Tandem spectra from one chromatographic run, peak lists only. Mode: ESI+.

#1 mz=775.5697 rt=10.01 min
(399.2799,999)
(400.2824,325)
(772.4730,120)
(155.0679,69)
(401.2841,66)
(359.2905,59)
(773.4783,36)
(771.4770,35)
(173.0743,32)

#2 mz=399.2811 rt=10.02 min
(135.1141,999)
(359.2880,658)
(149.1292,648)
(121.0986,565)
(107.0841,499)
(163.1436,478)
(195.1341,436)
(323.2664,419)
(109.0986,402)
(147.1122,402)
(341.2763,356)
(95.0848,320)
(189.1604,291)
(187.1427,290)
(177.1227,268)
(119.0835,256)
(161.1292,248)
(360.2913,246)
(227.1749,242)
(177.1591,221)
(213.1602,220)
(263.1978,213)

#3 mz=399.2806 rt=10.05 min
(149.1287,999)
(135.1139,925)
(323.2674,675)
(359.2861,653)
(121.0990,569)
(107.0835,546)
(163.1437,415)
(133.0988,404)
(109.0988,360)
(161.1273,347)
(263.1936,343)
(189.1601,336)
(215.1767,300)
(213.1597,297)
(175.1442,293)
(159.1130,284)
(195.1331,281)
(177.1606,279)
(203.1770,270)
(245.2227,268)
(341.2776,257)
(249.1783,256)

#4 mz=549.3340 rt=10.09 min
(257.1595,999)
(258.1622,177)
(180.0981,122)
(229.1670,42)

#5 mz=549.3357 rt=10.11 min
(257.1592,999)
(258.1626,197)
(180.0965,167)
(181.1061,52)
(229.1640,49)

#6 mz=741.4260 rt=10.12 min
(741.4250,999)
(353.1815,78)
(359.2939,75)
(442.3317,75)
(738.5025,75)
(451.2452,68)
(683.4173,68)
(351.1624,67)
(360.2872,63)
(209.1559,60)
(739.4370,59)
(443.3467,58)
(655.7459,57)
(655.3998,55)
(135.1232,54)
(146.0785,53)
(194.1033,53)
(312.2299,53)
(444.2777,53)
(458.2199,53)
(132.0744,52)
(107.9641,51)

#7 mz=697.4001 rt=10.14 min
(697.4006,999)
(375.2386,51)
(327.2323,43)
(359.1799,42)
(639.3925,42)
(323.2406,41)
(415.2228,41)
(399.1674,38)
(371.1395,37)
(372.1626,37)
(135.0931,36)
(277.1503,35)
(319.2149,35)
(168.1058,33)
(536.3092,32)
(355.2229,32)
(597.4030,32)
(187.1111,32)
(354.9869,31)
(103.0388,31)
(323.2915,31)
(695.4645,31)

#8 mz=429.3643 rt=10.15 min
(149.0932,999)
(151.0714,276)
(150.0944,199)
(191.1065,164)
(324.3198,154)
(287.1941,154)
(135.1139,140)
(269.1844,123)
(177.0836,114)
(147.1137,109)
(189.1215,106)
(149.1320,98)
(165.0856,95)
(139.0714,86)
(255.2098,80)
(251.1799,78)
(109.0988,77)
(123.0806,70)
(145.0966,70)
(207.1112,61)
(189.1621,61)
(161.1274,59)

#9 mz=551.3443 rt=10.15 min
(257.1586,999)
(551.3422,711)
(258.1597,362)
(180.0987,121)
(525.2767,101)
(549.3800,62)
(510.2484,60)
(168.1001,59)
(535.2376,59)
(548.3353,58)
(213.1359,56)
(469.2546,54)
(252.2271,49)
(301.1404,49)
(325.1942,47)
(163.9108,46)
(78.0871,46)
(517.3261,46)
(549.3619,46)
(465.2405,45)
(509.2413,45)
(299.1644,44)

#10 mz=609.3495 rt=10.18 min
(609.3505,999)
(551.3435,57)
(606.4152,48)
(301.1359,35)
(315.2153,34)
(343.2113,31)
(333.2663,28)
(327.2268,27)
(279.2263,26)
(302.1362,26)
(331.2127,26)
(175.1415,25)
(251.2243,25)
(357.2657,24)
(149.1286,23)
(552.3549,23)
(249.1743,22)
(292.2356,22)
(191.1019,22)
(213.1115,22)
(303.2386,22)
(307.2122,22)

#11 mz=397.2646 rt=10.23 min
(397.2640,999)
(135.1133,437)
(155.0650,406)
(163.1436,275)
(323.2664,270)
(359.2938,266)
(95.0841,249)
(109.0991,246)
(149.1289,245)
(229.1919,236)
(107.0829,226)
(137.0548,218)
(241.1911,214)
(395.2424,195)
(173.1274,170)
(272.1267,169)
(177.1584,167)
(337.1651,153)
(177.1216,148)
(123.1125,145)
(127.0753,143)
(121.1009,139)

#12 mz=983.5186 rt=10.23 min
(983.5231,999)
(155.0655,81)
(357.2676,49)
(173.0761,34)
(141.0582,32)
(397.2641,31)
(515.2668,31)
(235.1085,30)
(303.1436,28)
(156.0674,27)
(299.1047,25)
(611.2856,24)
(433.3208,23)
(787.5248,23)
(213.1111,22)
(359.2823,22)
(361.2047,22)
(374.0941,22)
(609.4342,21)
(424.2759,21)
(161.0756,20)
(514.0177,20)

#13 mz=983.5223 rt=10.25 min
(983.5198,999)
(155.0687,142)
(173.0731,86)
(156.0721,74)
(205.1075,54)
(120.0814,51)
(340.8983,41)
(202.1241,35)
(238.8661,35)
(298.2081,35)
(677.2208,35)
(247.1640,34)
(600.2536,34)
(611.3535,34)
(397.2701,33)
(394.3490,33)
(592.6950,33)
(613.2382,33)
(607.4191,32)
(375.2892,32)
(175.0995,31)
(192.1393,30)

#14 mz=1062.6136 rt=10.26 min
(1062.6189,999)
(155.0673,123)
(397.2552,108)
(173.0765,59)
(170.1376,45)
(313.1507,41)
(230.1125,40)
(587.2634,40)
(187.1057,40)
(265.1259,37)
(204.1100,35)
(641.8329,35)
(205.0795,35)
(443.2644,35)
(240.1242,34)
(514.7435,33)
(611.8262,33)
(1021.6635,33)
(421.6841,33)
(499.2846,33)
(339.1865,33)
(415.1744,33)

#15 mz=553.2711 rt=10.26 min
(553.2696,999)
(551.3392,296)
(481.2624,135)
(509.2389,111)
(258.1565,104)
(525.2835,104)
(301.1378,88)
(450.2524,75)
(510.2547,73)
(453.2580,73)
(135.1116,72)
(201.1574,72)
(122.0673,67)
(550.3824,67)
(452.2553,67)
(375.2522,66)
(239.0935,64)
(409.2661,63)
(349.2702,60)
(407.1745,58)
(238.0190,57)
(426.2599,57)

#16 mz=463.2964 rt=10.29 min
(165.0880,999)
(463.2947,948)
(166.0904,638)
(149.0932,572)
(167.0918,197)
(294.3065,134)
(105.0687,120)
(175.1090,97)
(191.1014,97)
(147.1206,94)
(123.0796,94)
(189.1212,89)
(289.2369,85)
(150.0975,82)
(205.1194,81)
(317.2408,81)
(145.0970,78)
(151.0756,78)
(137.0945,77)
(113.0960,75)
(169.0984,71)
(137.1329,67)

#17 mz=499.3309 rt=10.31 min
(499.3309,999)
(481.3224,275)
(335.2485,189)
(482.3254,97)
(497.3410,53)
(336.2519,44)
(187.0645,39)
(317.2371,36)
(483.3289,27)
(480.3143,19)
(481.3819,16)
(157.0971,15)
(480.4085,15)
(251.1679,15)
(334.2446,15)
(160.0707,14)
(167.0948,14)
(481.4431,13)
(179.0992,12)
(265.1747,12)
(337.2619,12)
(318.2474,11)

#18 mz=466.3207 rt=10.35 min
(294.3098,999)
(312.3185,284)
(295.3136,253)
(155.0067,111)
(466.3220,109)
(392.2853,87)
(313.3234,80)
(448.3089,72)
(98.9829,65)
(149.0918,62)
(296.3158,42)
(463.2918,34)
(151.0713,31)

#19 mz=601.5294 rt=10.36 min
(283.2585,999)
(265.2477,851)
(247.2374,531)
(266.2511,176)
(284.2608,170)
(149.1296,167)
(153.1244,157)
(139.1089,150)
(163.1449,145)
(135.1142,143)
(167.1397,143)
(181.1548,130)
(248.2402,119)
(177.1600,118)
(191.1751,100)
(195.1701,99)
(209.1853,89)
(199.1651,88)
(213.1802,85)
(171.1342,84)
(121.0991,84)
(157.1193,83)

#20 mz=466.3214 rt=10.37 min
(294.3106,999)
(312.3182,276)
(295.3115,248)
(155.0082,133)
(313.3234,116)
(149.0943,113)
(466.3177,92)
(448.3071,84)
(392.2871,83)
(296.3123,51)
(339.2101,48)
(98.9826,43)
(449.3121,37)
(463.2953,32)

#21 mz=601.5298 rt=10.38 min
(283.2586,999)
(265.2479,837)
(247.2374,575)
(284.2614,203)
(266.2509,181)
(149.1293,180)
(135.1141,164)
(163.1445,163)
(153.1241,160)
(139.1090,148)
(167.1395,145)
(177.1605,141)
(181.1549,137)
(195.1703,113)
(185.1497,111)
(248.2401,109)
(199.1651,108)
(191.1754,108)
(209.1855,103)
(171.1342,90)
(213.1802,86)
(121.0993,85)

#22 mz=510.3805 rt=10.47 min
(184.0698,999)
(104.1044,904)
(508.3659,676)
(124.9968,580)
(510.3815,476)
(338.2928,288)
(240.0923,278)
(181.0212,241)
(166.0635,224)
(155.0072,209)
(507.3250,200)
(292.2912,199)
(339.3011,138)
(105.1090,137)
(98.9817,124)
(339.2033,91)
(181.0513,88)
(167.0647,63)
(155.0319,61)
(467.3463,61)
(212.1457,60)
(145.0878,59)

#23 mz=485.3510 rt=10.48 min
(485.3511,999)
(321.2688,163)
(483.3317,144)
(322.2735,109)
(161.1299,72)
(173.1322,69)
(165.0875,63)
(445.2551,54)
(482.3514,53)
(188.0762,49)
(439.1974,48)
(389.8932,47)
(152.0114,44)
(95.0884,42)
(136.0396,42)
(149.0867,42)
(308.9298,42)
(335.2442,42)
(446.2643,42)
(97.0992,41)
(148.9392,41)
(174.0934,41)

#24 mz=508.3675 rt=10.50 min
(184.0691,999)
(104.1044,426)
(508.3639,380)
(124.9975,335)
(240.0967,195)
(338.3009,192)
(155.0089,132)
(292.2955,121)
(181.0202,117)
(185.0710,113)
(505.3478,107)
(98.9833,67)
(145.0793,65)
(107.0860,63)
(167.0601,56)
(181.0584,56)
(217.9950,54)
(245.1461,54)
(321.2066,54)
(141.1312,47)
(131.0985,46)
(129.9675,44)

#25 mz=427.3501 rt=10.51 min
(165.0883,999)
(166.0920,119)
(205.1180,106)
(137.0932,78)
(339.2165,36)
(109.1008,34)
(137.1293,33)
(151.0715,33)
(123.1143,31)

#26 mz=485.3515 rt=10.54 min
(485.3514,999)
(321.2701,231)
(322.2737,54)
(107.0840,32)
(122.1069,32)
(445.2672,31)
(149.0873,30)
(339.2186,29)
(188.0707,28)
(215.1693,25)
(234.2255,21)
(467.3527,21)
(323.2741,21)
(229.0524,21)
(175.1574,21)
(362.1877,20)
(109.0653,19)
(347.3120,19)
(357.1852,19)
(448.3301,19)
(185.0100,19)
(177.1174,19)

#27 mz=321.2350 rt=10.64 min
(321.2342,999)
(201.1607,220)
(107.0839,191)
(193.1179,139)
(95.0458,119)
(121.0974,112)
(203.1793,112)
(209.0956,108)
(245.1868,105)
(173.1271,104)
(177.1572,100)
(143.0815,91)
(189.1545,89)
(105.0685,87)
(119.0855,87)
(149.1273,87)
(111.0760,78)
(163.1423,78)
(287.2245,78)
(123.1153,77)
(252.1263,76)
(121.0680,75)

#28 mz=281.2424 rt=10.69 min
(135.1139,999)
(107.0843,840)
(95.0837,604)
(149.1297,596)
(121.0997,538)
(109.1001,481)
(97.0625,455)
(125.0934,405)
(163.1451,390)
(93.0680,382)
(97.0994,362)
(149.0201,346)
(247.2372,334)
(177.1600,296)
(139.1078,295)
(153.1222,257)
(111.0788,246)
(167.1394,232)
(91.0530,225)
(105.0679,189)
(181.1549,186)
(119.0825,185)

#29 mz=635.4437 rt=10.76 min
(355.2104,999)
(337.2004,769)
(373.2203,696)
(321.2342,528)
(356.2114,390)
(635.4437,384)
(339.2091,180)
(633.4034,135)
(335.1238,132)
(322.2384,126)
(327.2195,116)
(374.2254,109)
(338.2125,107)
(323.2448,101)
(337.2470,98)
(335.2557,94)
(564.2887,87)
(105.0742,75)
(337.1527,74)
(357.2190,72)
(374.2622,72)
(159.1091,67)

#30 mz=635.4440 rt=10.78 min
(355.2079,999)
(337.2016,580)
(321.2344,485)
(373.2200,403)
(356.2079,326)
(635.4368,271)
(338.2035,208)
(339.1985,146)
(633.4080,139)
(327.2216,134)
(341.1846,115)
(322.2376,105)
(180.1026,103)
(323.2483,100)
(355.2950,99)
(374.2240,98)
(356.2719,85)
(305.1477,82)
(357.2186,81)
(335.2476,80)
(335.1222,77)
(633.3138,70)

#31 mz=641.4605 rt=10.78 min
(343.2154,999)
(321.2361,220)
(344.2183,176)
(345.2315,163)
(327.2219,96)
(346.1966,70)
(281.2418,69)
(155.0671,62)
(375.2266,61)
(299.2499,61)
(341.1973,60)
(202.0750,60)
(341.2877,60)
(342.2026,59)
(109.1043,58)
(339.2047,57)
(141.1267,55)
(345.1941,54)
(374.2139,54)
(349.2602,54)
(253.1279,52)
(253.2490,52)

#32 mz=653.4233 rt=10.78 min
(371.1819,999)
(373.1833,572)
(353.1708,375)
(215.0499,302)
(355.1721,275)
(375.1776,234)
(372.1846,208)
(321.2343,198)
(374.1850,191)
(370.1852,173)
(271.0782,172)
(653.4246,169)
(354.1762,151)
(299.1080,135)
(651.4116,131)
(185.0087,122)
(391.1870,116)
(257.0606,112)
(284.0840,111)
(352.1659,107)
(337.1782,101)
(213.0502,93)

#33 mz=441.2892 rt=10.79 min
(441.2900,999)
(165.0871,673)
(187.1438,218)
(107.0825,166)
(159.1123,156)
(140.0664,128)
(191.1736,125)
(141.0657,123)
(121.1001,118)
(135.1192,112)
(105.0654,106)
(205.1185,104)
(149.1288,103)
(189.1620,103)
(133.1001,100)
(217.1243,98)
(149.0947,95)
(173.1205,94)
(227.0959,93)
(356.2156,93)
(177.1642,91)
(266.1216,89)

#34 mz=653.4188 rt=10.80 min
(371.1804,999)
(373.1830,652)
(355.1718,499)
(353.1729,452)
(321.2323,325)
(372.1825,312)
(215.0522,306)
(375.1778,306)
(271.0756,292)
(354.1704,228)
(370.1871,211)
(374.1800,195)
(393.1819,188)
(185.0082,175)
(357.1665,167)
(352.1736,164)
(391.1871,161)
(257.0642,157)
(332.1341,157)
(653.4191,155)
(284.0868,146)
(356.1733,145)

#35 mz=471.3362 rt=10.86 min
(471.3360,999)
(109.1007,107)
(321.2716,98)
(137.1272,90)
(373.2191,86)
(175.1408,83)
(165.0886,72)
(322.2701,68)
(105.0698,61)
(107.0875,59)
(440.8083,58)
(150.0844,55)
(178.0821,55)
(80.9981,54)
(98.0971,54)
(182.0885,53)
(233.0927,53)
(98.9783,52)
(130.1538,52)
(231.1394,52)
(418.1293,52)
(97.0584,51)

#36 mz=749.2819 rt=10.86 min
(578.1467,999)
(749.2797,993)
(377.1261,724)
(395.1395,608)
(579.1495,604)
(548.2670,529)
(378.1333,327)
(580.1555,321)
(547.2567,306)
(194.1231,280)
(549.2683,250)
(239.9988,229)
(225.0118,197)
(376.1210,168)
(590.4061,146)
(125.0504,123)
(367.1494,111)
(321.2369,107)
(397.1482,100)
(193.1192,93)
(715.4833,92)
(413.1426,88)

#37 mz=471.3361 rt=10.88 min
(471.3343,999)
(321.2651,232)
(469.3069,109)
(322.2788,105)
(173.0549,93)
(338.1115,75)
(270.2974,73)
(225.0481,70)
(236.0313,70)
(454.3863,69)
(301.6820,67)
(149.0162,67)
(407.1021,67)
(155.0065,65)
(373.6833,65)
(201.1562,64)
(331.2858,64)
(198.1230,63)
(241.1698,63)
(391.9847,62)
(92.0927,61)
(179.1391,61)

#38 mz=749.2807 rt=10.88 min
(749.2802,999)
(578.1472,783)
(377.1289,599)
(395.1423,527)
(579.1531,481)
(548.2669,355)
(194.1211,324)
(378.1336,262)
(547.2610,255)
(580.1603,195)
(396.1442,145)
(196.0092,144)
(225.0112,141)
(549.2712,133)
(239.9960,128)
(368.1507,122)
(376.1237,115)
(451.2635,97)
(590.4118,87)
(591.4161,87)
(367.1393,85)
(321.2377,81)

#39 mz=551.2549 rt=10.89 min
(551.2562,999)
(523.2623,466)
(524.2672,150)
(495.2679,138)
(508.2259,73)
(450.2340,57)
(451.2407,55)
(496.2692,54)
(537.2328,51)
(536.2287,44)
(424.2490,44)
(449.2244,38)
(535.2393,37)
(423.2401,34)
(452.2384,32)
(435.1972,29)
(525.2724,28)
(180.0981,27)
(478.2227,27)
(522.2125,26)
(477.2191,25)
(485.2611,25)

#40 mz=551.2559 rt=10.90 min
(551.2565,999)
(523.2603,383)
(495.2651,180)
(524.2650,145)
(451.2475,126)
(536.2278,95)
(449.2285,72)
(423.2439,71)
(496.2651,70)
(525.2656,61)
(477.2175,61)
(537.2351,50)
(436.2560,47)
(452.2470,44)
(435.2126,43)
(463.2000,39)
(105.0665,37)
(507.2109,35)
(509.2487,35)
(421.2318,33)
(507.2496,31)
(450.2277,30)

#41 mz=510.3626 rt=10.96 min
(142.0235,999)
(369.3465,683)
(147.1144,443)
(161.1293,349)
(370.3487,225)
(109.0989,197)
(175.1438,188)
(149.1283,172)
(243.2073,165)
(135.1152,157)
(189.1602,126)
(259.2367,114)
(201.1615,101)
(229.1891,95)
(133.0983,92)
(162.1318,92)
(219.2062,85)
(273.2535,85)
(215.1773,84)
(257.2234,83)
(95.0857,78)
(123.1150,76)

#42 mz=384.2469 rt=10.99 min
(135.0417,999)
(131.0498,285)
(384.2465,176)
(136.0443,164)
(175.0689,108)
(157.0644,93)
(185.0532,89)
(173.0607,88)
(133.0647,85)
(187.0717,83)
(137.0505,80)
(107.0835,76)
(149.0569,75)
(161.0535,74)
(283.1608,71)
(155.1180,69)
(366.3237,59)
(171.1108,57)
(98.0774,56)
(135.1767,55)
(183.0797,55)
(123.0372,54)

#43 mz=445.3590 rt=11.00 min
(165.0883,999)
(166.0892,146)
(149.0925,142)
(443.3274,87)
(137.0947,67)
(205.1189,67)
(135.1147,53)
(177.1676,50)
(373.2256,44)
(177.0860,44)
(211.1447,44)
(355.2057,40)
(386.3818,37)
(179.0569,35)
(121.1001,34)
(167.0938,32)
(401.2563,32)
(107.0899,32)
(149.1291,31)

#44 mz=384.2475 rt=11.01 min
(135.0409,999)
(149.0549,276)
(384.2448,214)
(175.0704,174)
(161.0560,171)
(135.1187,168)
(123.0396,157)
(355.2117,156)
(131.0443,140)
(145.1241,137)
(145.0619,134)
(311.1579,134)
(373.2133,129)
(284.1670,126)
(187.0754,116)
(194.1230,111)
(161.1253,110)
(286.9954,103)
(283.1667,101)
(282.1801,99)
(285.1832,99)
(105.0676,97)

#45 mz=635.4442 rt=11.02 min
(355.2086,999)
(321.2329,830)
(373.2194,448)
(633.4059,438)
(337.1984,398)
(635.4426,333)
(339.2056,241)
(335.2447,229)
(322.2338,221)
(335.1154,161)
(374.2300,146)
(315.1890,137)
(356.2140,133)
(333.2221,129)
(327.2208,126)
(336.2527,118)
(321.3044,102)
(187.0924,90)
(192.1754,90)
(229.1549,90)
(309.2380,89)
(203.0311,87)

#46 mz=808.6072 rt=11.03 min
(142.0238,999)
(369.3448,412)
(370.3493,216)
(161.1309,66)
(147.1143,59)
(510.3692,58)
(143.0255,52)
(135.1133,50)
(95.0828,45)
(219.2121,41)
(287.2718,41)
(165.1609,40)
(243.2042,35)
(184.0671,33)
(179.1750,33)
(155.0670,32)
(189.1634,31)

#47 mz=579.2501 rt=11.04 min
(535.2615,999)
(536.2641,418)
(537.2726,167)
(538.2735,62)
(489.2575,45)
(506.2238,37)
(517.2518,31)

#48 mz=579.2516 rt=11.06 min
(535.2630,999)
(537.2750,533)
(536.2645,395)
(538.2791,172)
(489.2587,49)

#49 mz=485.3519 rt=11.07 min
(485.3466,999)
(321.2747,415)
(329.1873,256)
(213.1596,240)
(483.3327,214)
(155.0039,192)
(156.1518,176)
(356.2096,174)
(167.1282,170)
(187.0287,170)
(334.1176,159)
(370.0764,159)
(218.1894,157)
(367.3269,154)
(163.0724,152)
(391.8550,150)
(50.0561,148)
(142.1369,148)
(302.0899,148)
(120.0816,146)
(204.9973,146)
(257.1413,146)

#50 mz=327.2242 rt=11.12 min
(327.2234,999)
(109.1023,158)
(117.0409,126)
(325.2133,111)
(164.0717,98)
(148.1063,92)
(151.1480,92)
(95.0820,91)
(189.0390,91)
(232.8409,91)
(193.0363,87)
(149.1338,85)
(133.0969,84)
(195.2326,82)
(196.0834,81)
(220.1286,81)
(97.1054,80)
(139.1105,80)
(171.0753,80)
(193.0584,80)
(197.1264,80)
(213.1569,80)

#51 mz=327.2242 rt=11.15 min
(327.2253,999)
(309.2787,160)
(325.2073,115)
(135.1142,100)
(164.1454,93)
(227.1105,92)
(156.8930,88)
(105.0697,87)
(140.1110,87)
(260.9581,86)
(207.1346,84)
(95.0867,83)
(259.0414,83)
(289.2416,80)
(119.0863,79)
(183.9978,78)
(109.0990,77)
(232.0165,77)
(296.2246,77)
(116.0280,75)
(134.0995,75)
(173.1270,75)

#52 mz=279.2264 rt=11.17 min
(149.0203,999)
(95.0844,517)
(109.0994,353)
(93.0678,201)
(123.1117,187)
(161.1312,187)
(163.1406,162)
(135.1154,153)
(159.1197,141)
(121.1024,132)
(137.1311,132)
(174.1287,131)
(149.0922,125)
(147.1148,112)
(261.2212,110)
(195.1360,104)
(121.0261,103)
(224.1732,97)
(118.0643,93)
(136.0723,92)
(94.0742,90)
(157.1070,83)

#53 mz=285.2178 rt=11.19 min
(285.2151,999)
(253.1256,522)
(209.1024,396)
(230.1246,326)
(232.1230,322)
(223.1150,315)
(222.0938,307)
(201.0820,285)
(201.1224,279)
(216.1473,260)
(203.0976,253)
(121.1022,241)
(147.1111,232)
(143.0839,213)
(171.1166,209)
(143.0411,207)
(237.1611,205)
(129.0691,200)
(135.0740,200)
(159.1131,200)
(208.0931,192)
(157.0961,187)

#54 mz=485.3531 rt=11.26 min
(485.3543,999)
(321.2757,118)
(483.3300,103)
(360.1339,79)
(482.3698,65)
(143.0296,49)
(188.1411,48)
(480.3400,48)
(170.0734,47)
(155.1033,45)
(269.1326,45)
(322.2698,43)
(185.1891,43)
(159.1161,42)
(175.1422,42)
(183.1133,42)
(337.2773,42)
(227.1259,41)
(269.0315,41)
(279.2228,41)
(429.3164,41)
(479.6868,41)

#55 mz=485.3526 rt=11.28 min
(485.3525,999)
(483.3293,87)
(483.3686,85)
(189.1520,75)
(166.0945,70)
(215.1689,70)
(337.2607,66)
(200.0135,65)
(121.0949,64)
(358.3326,58)
(482.3106,56)
(215.0502,54)
(223.1647,54)
(132.0519,53)
(313.1373,52)
(170.0213,51)
(250.1265,51)
(260.1656,51)
(444.5133,51)
(117.0709,50)
(99.0799,50)
(147.1161,49)

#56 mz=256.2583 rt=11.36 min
(256.2577,999)
(187.1387,139)
(102.0884,112)
(116.1007,111)
(233.8853,97)
(131.0856,94)
(136.1373,80)
(203.1375,77)
(144.8920,70)
(169.1050,70)
(218.0299,69)
(131.9993,67)
(222.0910,67)
(181.9918,65)
(177.1521,64)
(200.1918,64)
(153.0428,63)
(173.1248,63)
(192.8650,63)
(177.0093,62)
(207.8761,62)
(249.9064,62)

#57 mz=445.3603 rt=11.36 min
(165.0880,999)
(149.0935,133)
(166.0921,109)
(203.1037,88)
(293.2813,83)
(137.0918,72)
(205.1151,70)
(179.1037,65)
(177.0832,62)
(151.0718,58)
(111.0793,57)
(443.3189,55)
(201.1231,50)
(222.1236,48)
(161.1289,45)
(123.1283,44)
(125.0941,44)
(189.1248,43)
(109.0969,43)
(136.0730,42)
(149.1300,42)
(107.0841,41)

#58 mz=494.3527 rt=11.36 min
(322.3407,999)
(340.3517,513)
(323.3433,349)
(494.3528,252)
(476.3371,174)
(155.0081,155)
(420.3120,130)
(155.0315,81)
(341.3508,79)
(324.3462,69)
(107.0821,63)
(322.3946,57)
(216.9666,56)
(98.9835,47)
(185.1022,46)
(407.2346,44)
(98.0989,42)
(254.0493,41)
(157.0473,40)
(270.1570,39)
(342.2471,39)
(235.2735,38)

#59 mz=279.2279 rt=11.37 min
(149.0207,999)
(107.0876,169)
(150.0249,168)
(187.0816,125)
(163.1359,108)
(164.1632,104)
(148.9832,101)
(175.1419,99)
(189.1563,96)
(151.0357,95)
(205.0059,95)
(224.1426,95)
(91.9650,94)
(137.1284,92)
(133.0967,88)
(109.0989,86)
(123.1173,85)
(148.9298,85)
(194.1175,85)
(118.9581,83)
(121.0224,83)
(157.8879,83)

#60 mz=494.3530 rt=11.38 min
(322.3419,999)
(340.3527,327)
(323.3442,267)
(494.3577,226)
(476.3419,137)
(155.0082,126)
(341.3525,80)
(420.3142,57)
(324.3473,50)
(142.0224,42)
(477.3360,39)
(124.0174,36)
(163.0776,36)
(98.9849,32)
(492.2941,32)
(135.1096,31)

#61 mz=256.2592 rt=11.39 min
(256.2596,999)
(147.1159,178)
(102.0907,170)
(153.1191,169)
(201.0945,131)
(101.0803,108)
(109.1012,106)
(147.0679,100)
(133.9730,97)
(155.0461,96)
(141.0018,93)
(162.0892,91)
(116.9720,90)
(114.0900,88)
(132.9580,88)
(205.1113,88)
(91.0562,87)
(107.0822,87)
(116.9871,87)
(164.0818,87)
(201.1311,87)
(207.8677,87)

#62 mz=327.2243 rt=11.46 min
(327.2236,999)
(325.2175,210)
(121.0979,139)
(165.1709,127)
(137.1395,119)
(174.9894,116)
(143.0128,110)
(173.9078,108)
(209.1708,107)
(155.0833,103)
(133.1001,100)
(230.1010,98)
(107.0828,95)
(212.1481,95)
(229.1221,94)
(291.2543,92)
(138.0974,86)
(170.2029,86)
(193.0225,86)
(141.1246,85)
(243.9998,85)
(266.2866,85)

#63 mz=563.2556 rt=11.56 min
(563.2581,999)
(504.2439,182)
(561.4064,91)
(505.2393,90)
(307.2491,75)
(151.1115,72)
(490.2047,68)
(544.1214,68)
(539.2517,68)
(357.2724,66)
(503.2358,61)
(543.3815,61)
(500.1245,61)
(149.0876,57)
(177.9601,57)
(159.1218,56)
(182.0939,56)
(561.3699,55)
(561.5365,54)
(313.2008,53)
(385.2455,53)
(502.3295,53)

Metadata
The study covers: Homo sapiens, Rattus norvegicus
Mass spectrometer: maXis
Preparation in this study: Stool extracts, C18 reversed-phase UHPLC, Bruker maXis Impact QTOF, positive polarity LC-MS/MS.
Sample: method: C18 RP-UHPLC, positive mode, Bruker maXis Impact; material: stool
Title: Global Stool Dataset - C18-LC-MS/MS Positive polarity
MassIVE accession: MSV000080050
